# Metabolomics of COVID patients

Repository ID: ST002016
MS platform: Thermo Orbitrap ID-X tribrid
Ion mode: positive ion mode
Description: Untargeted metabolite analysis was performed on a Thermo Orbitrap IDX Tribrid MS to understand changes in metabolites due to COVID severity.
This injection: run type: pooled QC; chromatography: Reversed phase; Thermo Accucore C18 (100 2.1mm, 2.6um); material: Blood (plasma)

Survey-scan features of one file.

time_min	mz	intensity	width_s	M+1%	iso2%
12.10	295.188	1.6e5	26	-	-
12.11	369.231	1.1e6	6	21	-
12.11	239.125	3.4e5	74	-	-
12.11	385.280	2.5e5	5	-	-
12.11	341.236	1.9e5	7	-	-
12.11	343.194	1.7e5	6	-	-
12.11	297.168	1.6e5	4	-	-
12.12	323.226	8.1e5	6	-	-
12.12	373.225	5.7e5	6	22	46
12.12	253.105	4.1e5	131	-	-
12.12	209.115	2.2e5	99	-	-
12.13	283.115	3.4e5	133	-	-
12.13	367.991	2.5e5	13	-	-
12.13	371.101	2.3e5	30	-	-
12.13	295.115	2.3e5	72	-	-
12.13	249.110	2.2e5	32	-	-
12.13	337.162	1.8e5	40	-	-
12.13	337.235	1.7e5	37	-	-
12.14	237.079	1.3e6	25	8	-
12.14	285.131	3.5e5	131	-	-
12.14	327.178	2.3e5	33	-	-
12.14	101.010	2.0e5	9	-	-
12.14	397.183	1.7e5	18	-	-
12.14	293.151	1.7e5	36	-	-
12.15	510.355	1.0e6	9	25	-
12.15	343.173	2.5e5	133	-	-
12.15	397.415	2.1e5	5	-	-
12.15	360.091	2.1e5	17	-	-
12.15	340.357	1.8e5	5	-	-
12.15	399.199	1.8e5	21	-	-
12.16	70.981	1.4e6	8	-	-
12.16	88.084	3.7e5	156	-	-
12.16	275.044	3.4e5	71	-	-
12.16	225.110	3.2e5	130	-	-
12.16	406.316	1.8e5	6	-	-
12.16	283.152	1.7e5	16	-	-
12.17	274.655	2.3e5	7	-	-
12.17	238.079	2.1e5	21	-	-
12.18	422.294	4.3e5	6	25	-
12.18	387.347	2.9e5	6	-	-
12.18	308.994	2.0e5	25	-	-
12.19	102.009	1.5e6	4	-	-
12.19	232.986	6.0e5	69	-	-
12.19	223.094	4.7e5	134	-	-
12.20	357.188	2.0e5	25	-	-
12.20	183.102	2.0e5	27	-	-
12.20	239.076	1.8e5	24	-	-
12.21	106.964	1.5e6	11	-	-
12.21	104.948	8.8e5	18	-	-
12.21	478.389	8.4e5	16	-	-
12.21	325.162	4.0e5	130	-	-
12.21	401.341	2.6e5	6	24	-
12.22	118.964	1.0e6	8	-	-
12.22	173.078	5.4e5	134	-	-
12.22	311.147	3.2e5	134	-	-
12.22	471.299	2.1e5	7	-	-
12.22	86.956	1.7e5	6	-	-
12.22	213.110	1.6e5	43	-	-
12.23	441.297	1.5e6	17	-	-
12.23	293.136	2.3e5	39	-	-
12.23	312.326	2.1e5	6	-	-
12.24	70.981	1.5e6	5	-	-
12.24	257.074	1.7e5	43	-	-
12.25	419.315	1.0e6	16	31	-
12.25	90.949	3.1e5	135	-	-
12.26	106.964	1.5e6	5	-	-
12.26	241.105	2.0e5	40	-	-
12.27	442.301	5.1e5	16	-	-
12.28	390.075	3.1e5	27	-	-
12.28	413.324	2.3e5	66	-	-
12.28	382.086	1.8e5	21	-	-
12.29	479.393	3.1e5	16	-	-
12.31	381.297	1.1e6	50	-	-
12.31	118.964	1.1e6	7	-	-
12.31	102.091	2.9e5	56	-	-
12.31	369.188	1.6e5	26	-	-
12.32	139.075	1.6e5	4	-	-
12.33	116.948	1.5e6	33	-	-
12.33	181.084	5.1e5	135	-	-
12.34	124.972	1.6e5	75	-	-
12.35	102.128	3.3e5	136	-	-
12.35	86.956	1.6e5	3	-	-
12.36	103.006	1.7e6	29	-	-
12.37	120.102	1.6e6	37	-	-
12.37	482.361	8.4e5	10	27	-
12.37	260.657	3.7e5	10	36	-
12.37	281.136	2.8e5	64	-	-
12.38	297.131	2.9e5	135	-	-
12.39	68.982	6.2e5	128	-	-
12.39	508.376	5.0e5	8	-	-
12.39	267.033	1.8e5	72	-	-
12.40	73.014	5.5e5	133	-	-
12.40	382.301	2.7e5	47	-	-
12.40	225.073	2.3e5	109	-	-
12.40	273.665	1.9e5	7	-	-
12.41	135.032	1.1e6	105	-	-
12.41	129.102	2.1e5	123	-	-
12.41	199.094	1.9e5	32	-	-
12.42	70.981	1.9e6	11	-	-
12.43	106.964	1.6e6	8	-	-
12.43	193.083	4.5e5	119	-	-
12.43	86.956	2.0e5	5	-	-
12.44	120.020	4.1e5	136	-	-
12.45	118.964	1.1e6	5	-	-
12.45	253.141	3.7e5	133	-	-
12.45	179.107	1.6e5	11	-	-
12.46	106.964	1.6e6	8	-	-
12.46	130.159	7.1e5	155	-	-
12.46	106.944	3.4e5	155	-	-
12.46	281.048	2.5e5	70	-	-
12.46	167.068	1.7e5	118	-	-
12.47	138.952	3.1e5	138	-	-
12.47	173.029	2.6e5	118	-	-
12.47	450.358	1.7e5	28	-	-
12.49	112.112	2.2e5	20	-	-
12.49	309.167	1.9e5	7	-	-
12.51	265.105	2.6e5	107	-	-
12.51	131.086	2.5e5	65	-	-
12.51	313.957	2.2e5	20	-	-
12.51	159.113	1.8e5	11	-	-
12.51	443.268	1.8e5	26	-	-
12.52	546.353	8.6e5	8	27	-
12.52	290.668	7.2e5	9	34	-
12.52	298.692	4.6e5	6	33	-
12.52	183.063	4.2e5	135	-	-
12.52	251.125	3.3e5	131	-	-
12.52	273.674	3.1e5	7	49	-
12.53	73.065	9.4e5	16	-	-
12.53	290.649	3.8e5	6	32	-
12.53	323.639	2.9e5	7	26	-
12.53	291.684	2.5e5	7	42	-
12.53	123.983	1.6e5	42	-	-
12.54	282.679	3.2e5	8	31	-
12.54	86.956	1.9e5	6	-	-
12.54	543.345	1.5e5	9	85	-
12.55	289.687	3.4e5	11	52	-
12.56	104.107	3.5e5	12	-	-
12.56	173.961	3.2e5	121	-	-
12.56	130.965	2.0e5	21	-	-
12.56	351.178	1.7e5	30	-	-
12.57	118.964	1.0e6	7	-	-
12.57	169.086	3.4e5	67	-	-
12.57	173.535	2.1e5	5	-	-
12.57	255.120	1.7e5	71	-	-
12.60	536.165	2.8e5	12	45	25
12.60	291.647	1.7e5	9	-	-
12.61	413.266	3.0e5	36	-	-
12.61	183.102	1.9e5	20	-	-
12.61	279.120	1.9e5	65	-	-
12.62	86.956	2.2e5	6	-	-
12.63	541.121	2.0e5	6	54	-
12.64	323.147	2.8e5	117	-	-
12.65	559.517	2.6e5	15	-	-
12.65	215.053	1.7e5	25	-	-
12.66	106.964	1.6e6	6	-	-
12.66	118.964	1.1e6	4	-	-
12.66	537.535	3.0e5	14	-	-
12.66	202.932	2.1e5	13	-	-
12.67	122.096	4.4e5	134	-	-
12.70	307.169	1.1e6	108	-	-
12.70	237.110	8.1e5	136	-	-
12.70	193.047	2.4e5	134	-	-
12.70	130.965	2.3e5	8	-	-
12.70	339.141	2.1e5	66	-	-
12.70	383.204	1.9e5	133	-	-
12.71	102.009	1.7e6	26	8	-
12.71	118.955	2.3e5	91	-	-
12.72	227.125	2.5e5	74	-	-
12.74	394.347	2.7e5	7	36	-
12.75	449.360	2.9e5	5	-	-
12.76	118.944	6.7e5	137	-	-
12.77	118.964	1.0e6	6	-	-
12.77	239.089	2.7e5	130	-	-
12.77	277.005	2.3e5	64	-	-
12.77	191.068	2.2e5	132	-	-
12.78	117.989	5.5e5	103	-	-
12.78	197.078	3.6e5	133	-	-
12.78	299.147	3.0e5	124	-	-
12.78	107.037	1.8e5	14	-	-
12.79	105.040	1.0e6	72	-	-
12.80	86.956	2.7e5	10	-	-
12.80	130.965	2.4e5	11	-	-
12.81	294.920	3.2e5	40	-	-
12.81	308.172	1.7e5	36	-	-
12.82	106.964	1.5e6	21	-	-
12.82	134.997	1.1e6	108	-	-
12.82	366.373	1.6e5	6	-	-
12.83	340.357	3.0e5	7	-	-
12.83	136.022	1.6e5	31	-	-
12.85	116.948	1.4e6	21	-	-
12.85	120.959	4.7e5	140	-	-
12.86	116.987	4.3e5	12	-	-
12.86	144.992	2.9e5	104	-	-
12.86	106.041	1.6e5	53	-	-
12.89	429.373	6.9e5	7	25	-
12.89	469.365	5.5e5	7	40	-
12.89	86.956	2.7e5	17	-	-
12.91	73.065	7.7e5	5	-	-
12.91	88.076	3.0e5	138	-	-
12.91	271.115	2.8e5	72	-	-
12.92	437.360	5.4e5	8	-	-
12.92	267.120	4.6e5	133	-	-
12.92	216.911	3.2e5	74	-	-
12.92	397.754	2.0e5	17	-	-
12.93	88.991	3.4e5	31	-	-
12.95	104.948	8.9e5	24	-	-
12.95	73.065	8.5e5	3	-	-
12.96	338.342	2.2e5	13	-	-
12.98	108.959	6.3e5	146	-	-
12.98	214.918	5.9e5	92	-	-
12.99	118.964	1.1e6	5	-	-
12.99	130.965	2.5e5	6	-	-
12.99	353.157	1.8e5	81	-	-
12.99	355.173	1.8e5	77	-	-
12.99	107.972	1.8e5	44	-	-
12.99	277.141	1.6e5	19	-	-
13.01	102.970	7.8e5	98	-	-
13.01	211.094	5.4e5	134	-	-
13.01	291.021	2.6e5	63	-	-
13.01	151.045	2.4e5	77	-	-
13.02	122.975	9.2e5	110	-	-
13.02	88.953	7.5e5	103	-	-
13.02	537.395	4.1e5	17	-	-
13.02	131.961	3.9e5	134	-	-
13.02	195.099	2.7e5	128	-	-
13.02	130.965	2.4e5	4	-	-
13.02	125.060	1.6e5	84	-	-
13.03	120.102	1.5e6	50	-	-
13.03	258.995	6.2e5	100	-	-
13.03	87.029	2.3e5	67	-	-
13.03	161.030	2.2e5	52	-	-
13.03	235.049	2.2e5	96	-	-
13.03	199.180	2.2e5	152	-	-
13.04	301.141	8.9e5	133	-	-
13.08	73.065	8.7e5	10	-	-
13.12	237.079	3.4e5	19	-	-
13.12	101.010	2.5e5	54	-	-
13.15	612.182	2.7e5	18	41	-
13.16	118.964	1.0e6	6	-	-
13.16	130.965	2.4e5	6	-	-
13.17	106.964	1.4e6	6	-	-
13.17	86.956	2.4e5	2	-	-
13.18	317.055	2.1e5	7	-	-
13.19	593.158	2.2e5	18	-	-
13.21	106.964	1.4e6	2	-	-
13.21	610.184	8.7e5	19	47	-
13.21	615.140	3.2e5	19	-	-
13.21	130.965	2.5e5	4	-	-
13.21	183.102	1.8e5	19	-	-
13.22	118.964	1.0e6	6	-	-
13.22	203.059	2.3e5	99	-	-
13.23	116.948	1.4e6	11	-	-
13.23	73.065	8.6e5	4	-	-
13.23	316.556	2.5e5	14	-	-
13.23	86.956	2.3e5	4	-	-
13.23	173.536	2.0e5	19	-	-
13.24	88.991	3.0e5	17	-	-
13.26	307.152	1.8e5	26	-	-
13.27	86.956	2.9e5	8	-	-
13.28	144.981	1.1e6	106	-	-
13.29	104.948	7.4e5	2	-	-
13.29	422.762	5.5e5	20	55	-
13.29	130.965	2.9e5	7	-	-
13.29	177.007	1.7e5	41	-	-
13.31	316.056	4.6e5	17	-	-
13.31	414.773	2.0e5	8	-	-
13.32	198.940	1.7e5	56	-	-
13.32	616.140	1.5e5	16	-	-
13.33	119.086	1.9e5	63	-	-
13.33	371.101	1.7e5	7	-	-
13.34	105.040	9.2e5	19	-	-
13.37	106.964	1.6e6	4	-	-
13.39	118.964	1.1e6	8	-	-
13.39	173.536	2.0e5	7	-	-
13.39	740.546	1.6e5	8	-	-
13.41	339.178	1.7e5	21	-	-
13.42	302.145	1.7e5	32	-	-
13.43	102.010	1.3e6	2	-	-
13.43	130.965	2.2e5	7	-	-
13.44	106.964	1.4e6	3	-	-
13.45	102.009	1.6e6	8	-	-
13.45	88.991	3.6e5	19	-	-
13.45	139.075	1.8e5	16	-	-
13.45	183.101	1.7e5	13	-	-
13.46	191.972	1.6e5	70	-	-
13.47	118.982	2.0e5	94	-	-
13.48	116.988	4.4e5	3	-	-
13.48	86.956	2.1e5	5	-	-
13.48	101.010	2.1e5	7	-	-
13.49	106.964	1.5e6	6	-	-
13.49	385.754	1.6e5	23	-	-
13.52	130.965	2.9e5	4	-	-
13.53	363.276	1.5e5	11	-	-
13.54	120.102	1.6e6	7	-	-
13.55	118.964	9.0e5	8	-	-
13.56	372.268	2.3e5	11	-	-
13.56	379.289	2.1e5	20	67	-
13.57	116.948	1.3e6	8	-	-
13.58	116.989	1.9e5	4	-	-
13.59	411.264	9.3e5	24	29	-
13.60	106.964	1.6e6	5	-	-
13.60	86.956	2.5e5	16	-	-
13.60	478.329	1.6e5	35	-	-
13.62	371.264	1.9e6	24	44	-
13.62	703.574	5.3e5	21	40	-
13.62	402.773	5.1e5	24	62	-
13.63	88.991	3.3e5	6	-	-
13.64	130.965	2.3e5	3	-	-
13.65	86.993	1.9e5	47	-	-
13.66	162.991	2.0e5	93	-	-
13.69	106.964	1.4e6	12	-	-
13.69	423.770	2.4e5	5	-	-
13.70	782.569	3.9e5	19	-	-
13.73	109.065	1.8e5	27	-	-
13.73	157.084	1.7e5	16	-	-
13.74	105.040	9.5e5	32	-	-
13.74	159.982	4.7e5	118	-	-
13.74	327.142	1.8e5	78	-	-
13.75	163.977	2.4e5	104	-	-
13.77	127.956	2.5e5	99	-	-
13.77	134.038	2.3e5	132	-	-
13.78	130.965	3.0e5	17	-	-
13.78	783.572	1.8e5	21	-	-
13.80	102.009	1.5e6	12	-	-
13.82	116.988	4.0e5	23	-	-
13.83	103.006	1.6e6	22	-	-
13.83	428.083	1.7e5	13	-	-
13.85	427.084	3.4e5	26	-	-
13.86	86.956	2.3e5	6	-	-
13.88	106.964	1.4e6	6	-	-
13.90	173.536	2.4e5	13	-	-
13.90	181.903	1.8e5	17	-	-
13.91	129.003	2.6e5	129	-	-
13.91	427.584	2.1e5	21	-	-
13.93	84.961	7.5e5	15	-	-
13.93	116.988	3.7e5	18	-	-
13.94	118.964	9.8e5	12	-	-
13.94	73.065	8.8e5	5	-	-
13.94	205.988	3.7e5	133	-	-
13.95	104.948	7.9e5	20	-	-
13.95	122.975	7.8e5	23	-	-
13.95	88.991	3.3e5	26	-	-
13.95	345.577	2.3e5	10	-	-
13.95	362.052	1.8e5	13	-	-
13.95	667.176	1.7e5	13	-	-
13.95	419.095	1.6e5	12	-	-
13.96	116.948	1.3e6	22	-	-
13.96	371.101	2.6e5	9	-	-
13.96	354.564	2.2e5	8	46	-
13.97	353.065	1.2e6	14	47	-
13.97	105.040	9.2e5	11	-	-
13.97	323.082	5.8e5	9	-	-
13.97	684.202	5.2e5	13	62	38
13.97	689.158	3.7e5	14	54	-
13.97	174.128	2.4e5	120	-	-
13.97	191.023	1.7e5	94	-	-
13.98	182.902	7.3e5	80	-	-
13.98	411.770	2.0e5	5	-	-
14.00	135.032	1.0e6	26	-	-
14.00	74.097	4.4e5	136	-	-
14.00	230.966	3.0e5	90	-	-
14.00	399.765	2.5e5	20	-	-
14.00	88.112	1.9e5	119	-	-
14.00	217.105	1.7e5	13	-	-
14.01	354.064	4.7e5	12	-	-
14.01	445.120	3.1e5	16	-	-
14.01	323.582	2.9e5	8	-	-
14.01	106.086	2.4e5	67	-	-
14.01	183.102	2.0e5	34	-	-
14.02	120.102	1.6e6	29	-	-
14.02	106.964	1.5e6	10	-	-
14.02	345.076	2.9e5	12	-	-
14.02	391.274	2.6e5	13	47	-
14.02	324.081	2.3e5	6	-	-
14.02	119.055	2.3e5	115	-	-
14.02	346.075	2.1e5	7	-	-
14.03	238.079	4.0e5	11	-	-
14.03	726.249	1.9e5	12	52	-
14.04	130.965	2.4e5	10	-	-
14.04	691.156	1.9e5	13	42	-
14.04	86.964	1.9e5	22	-	-
14.05	73.065	8.4e5	6	-	-
14.05	132.903	4.9e5	111	-	-
14.05	390.773	4.4e5	18	28	-
14.05	629.191	2.3e5	11	-	-
14.05	624.236	2.1e5	9	50	-
14.09	399.263	8.7e5	26	5	-
14.10	118.964	7.2e5	2	-	-
14.24	120.102	4.8e5	3	-	-
14.25	758.569	7.0e5	26	47	-
14.25	88.953	6.0e5	3	-	-
14.25	117.989	3.8e5	3	-	-
14.26	144.981	1.3e6	2	-	-
14.26	116.948	9.3e5	2	-	-
14.26	86.956	2.6e5	3	-	-
14.26	429.373	2.4e5	8	-	-
14.27	134.997	1.7e6	3	-	-
14.27	119.019	1.7e6	10	-	-
14.27	166.985	1.6e6	3	-	-
14.27	108.959	4.1e5	3	-	-
